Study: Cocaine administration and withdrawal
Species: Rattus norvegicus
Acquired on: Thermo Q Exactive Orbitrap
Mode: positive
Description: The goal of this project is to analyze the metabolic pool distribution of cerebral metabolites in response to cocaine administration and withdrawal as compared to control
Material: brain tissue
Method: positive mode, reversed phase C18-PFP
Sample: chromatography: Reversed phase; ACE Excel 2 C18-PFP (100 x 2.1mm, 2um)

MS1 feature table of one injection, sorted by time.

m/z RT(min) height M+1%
367.6 0.70 1.1e5 -
332.0 0.70 1.1e5 -
188.0 0.70 1.0e5 -
481.8 0.70 9.5e4 -
339.1 0.70 8.4e4 -
268.2 0.70 6.3e4 -
374.9 0.70 6.2e4 -
245.7 0.70 5.8e4 -
338.0 0.70 4.2e4 -
376.6 0.70 4.0e4 -
465.0 0.70 3.8e4 -
448.9 0.70 3.6e4 -
458.8 0.70 3.6e4 -
343.9 0.70 3.6e4 -
212.9 0.70 3.1e4 -
194.9 0.71 1.2e5 -
181.0 0.71 9.2e4 -
472.8 0.71 8.1e4 -
201.2 0.71 6.9e4 -
261.1 0.71 6.7e4 -
152.1 0.71 5.8e4 -
197.1 0.71 4.6e4 -
472.0 0.71 4.5e4 -
383.7 0.71 4.1e4 23
114.2 0.71 3.7e4 -
344.9 0.71 3.6e4 -
489.9 0.72 1.2e5 20
247.1 0.72 9.6e4 -
352.8 0.72 9.3e4 18
522.7 0.72 7.0e4 -
309.2 0.72 5.7e4 -
159.2 0.72 5.3e4 -
880.2 0.72 5.0e4 -
538.8 0.72 4.4e4 40
214.1 0.72 3.8e4 -
507.6 0.72 3.3e4 -
782.0 0.72 9.2e4 -
131.1 0.72 8.1e4 -
489.1 0.72 8.1e4 -
304.3 0.72 7.1e4 -
511.7 0.72 6.8e4 -
262.1 0.72 5.1e4 -
416.6 0.72 4.7e4 -
155.1 0.72 4.4e4 -
301.5 0.72 3.7e4 -
221.4 0.72 3.7e4 -
774.5 0.72 3.4e4 -
643.6 0.72 3.1e4 -
325.0 0.73 1.4e5 -
342.8 0.73 1.2e5 -
196.0 0.73 1.1e5 -
302.0 0.73 8.1e4 -
648.8 0.73 6.8e4 -
272.2 0.73 6.5e4 -
665.7 0.73 4.7e4 -
403.0 0.73 4.7e4 31
700.1 0.73 4.5e4 -
445.9 0.74 8.8e4 -
787.6 0.74 5.9e4 31
786.6 0.74 5.7e4 -
228.2 0.74 4.3e4 -
701.2 0.74 1.3e5 -
698.8 0.74 9.4e4 -
715.9 0.74 5.8e4 -
957.0 0.74 4.6e4 -
176.1 0.75 1.2e5 -
715.0 0.75 4.1e4 -
847.1 0.76 6.0e4 -
472.1 0.76 5.9e4 -
277.2 0.76 3.9e4 -
362.1 0.76 3.5e4 -
126.0 0.76 8.9e4 -
846.6 0.76 7.9e4 -
620.0 0.76 6.8e4 32
382.8 0.76 4.1e4 -
239.2 0.77 6.3e4 26
237.2 0.77 5.3e4 -
374.1 0.77 4.6e4 -
182.1 0.77 3.5e4 -
457.2 0.77 3.4e4 -
190.1 0.78 1.2e5 -
161.1 0.78 8.0e4 -
863.9 0.78 6.9e4 27
223.1 0.78 6.2e4 -
602.8 0.78 6.1e4 -
219.2 0.78 5.5e4 -
218.2 0.78 4.3e4 -
521.4 0.78 3.7e4 -
238.1 0.78 7.5e4 -
220.1 0.78 4.7e4 -
235.2 0.79 1.1e5 18
266.1 0.79 9.3e4 20
596.8 0.79 5.8e4 38
154.1 0.79 4.9e4 -
189.1 0.79 4.2e4 -
311.2 0.80 6.4e4 -
369.9 0.80 3.8e4 -
525.0 0.80 1.3e5 -
508.3 0.80 8.7e4 -
343.1 0.80 7.1e4 28
562.1 0.80 6.7e4 25
352.9 0.81 7.6e4 21
606.6 0.81 6.0e4 29
315.1 0.81 3.2e4 -
309.0 0.82 4.9e4 -
811.9 0.82 3.2e4 48
428.6 0.82 1.0e5 17
910.8 0.82 3.7e4 49
678.8 0.83 1.1e5 27
486.0 0.83 7.4e4 -
276.2 0.83 6.3e4 -
990.8 0.83 6.1e4 -
349.0 0.83 5.5e4 -
503.7 0.83 4.8e4 -
203.2 0.84 1.0e5 -
325.0 0.84 7.3e4 23
577.3 0.84 4.5e4 -
171.2 0.84 3.7e4 -
217.1 0.84 3.4e4 -
809.9 0.84 8.7e4 51
473.1 0.84 4.1e4 21
212.2 0.87 6.1e4 -
192.1 0.87 3.0e4 -
295.1 0.87 3.0e4 31
135.1 0.88 6.4e4 -
129.2 0.89 8.8e4 -
130.2 0.89 6.7e4 -
351.2 0.89 5.7e4 22
296.6 0.89 3.5e4 -
666.1 0.90 1.3e5 -
648.8 0.90 1.0e5 31
228.2 0.90 8.2e4 20
764.7 0.90 5.4e4 44
720.0 0.90 3.1e4 -
180.1 0.92 6.1e4 -
143.1 0.92 5.0e4 -
267.1 0.92 5.0e4 19
144.3 0.92 4.2e4 -
166.1 0.92 3.3e4 -
249.2 0.92 9.5e4 20
416.8 0.94 1.1e5 19
391.1 0.94 3.6e4 29
212.1 0.94 3.0e4 -
194.1 0.94 3.3e4 -
257.1 0.95 8.2e4 22
141.1 0.95 7.5e4 -
256.2 0.95 4.9e4 -
348.2 0.95 3.6e4 17
416.2 0.95 3.5e4 -
154.1 0.96 8.4e4 -
720.0 0.96 4.5e4 33
686.0 0.96 4.1e4 -
764.7 0.96 3.5e4 -
261.9 0.96 8.4e4 -
534.0 0.96 8.2e4 -
456.1 0.96 4.2e4 24
247.2 0.96 4.0e4 -
209.8 0.97 1.2e5 21
207.1 0.97 1.0e5 13
297.9 0.97 3.4e4 -
178.0 0.98 1.3e5 -
233.2 0.98 6.5e4 -
521.9 0.98 3.7e4 -
318.9 0.99 4.7e4 -
521.8 0.99 3.7e4 -
112.2 1.00 3.2e4 -
425.0 1.00 5.7e4 21
265.2 1.00 5.1e4 27
157.2 1.01 4.4e4 -
91.2 1.02 1.3e5 -
946.1 1.02 1.1e5 39
219.2 1.02 6.3e4 -
242.5 1.02 3.5e4 -
443.3 1.03 3.1e4 -
274.0 1.03 5.8e4 28
926.9 1.03 3.8e4 -
855.6 1.03 3.2e4 -
217.2 1.04 1.3e5 19
273.8 1.04 4.5e4 -
856.5 1.04 3.8e4 -
164.1 1.05 3.9e4 -
245.1 1.06 1.1e5 -
845.2 1.06 1.0e5 -
103.2 1.06 5.9e4 -
162.2 1.06 4.6e4 -
182.0 1.06 4.6e4 -
810.9 1.06 1.0e5 37
882.1 1.06 4.3e4 -
641.7 1.07 8.7e4 18
227.6 1.07 8.6e4 -
454.2 1.07 5.3e4 22
247.1 1.07 4.1e4 -
648.8 1.07 3.2e4 32
168.2 1.09 7.3e4 -
252.2 1.09 7.0e4 28
203.2 1.10 9.7e4 -
204.2 1.10 8.7e4 -
279.7 1.10 5.5e4 -
108.2 1.10 4.0e4 -
109.1 1.10 3.4e4 -
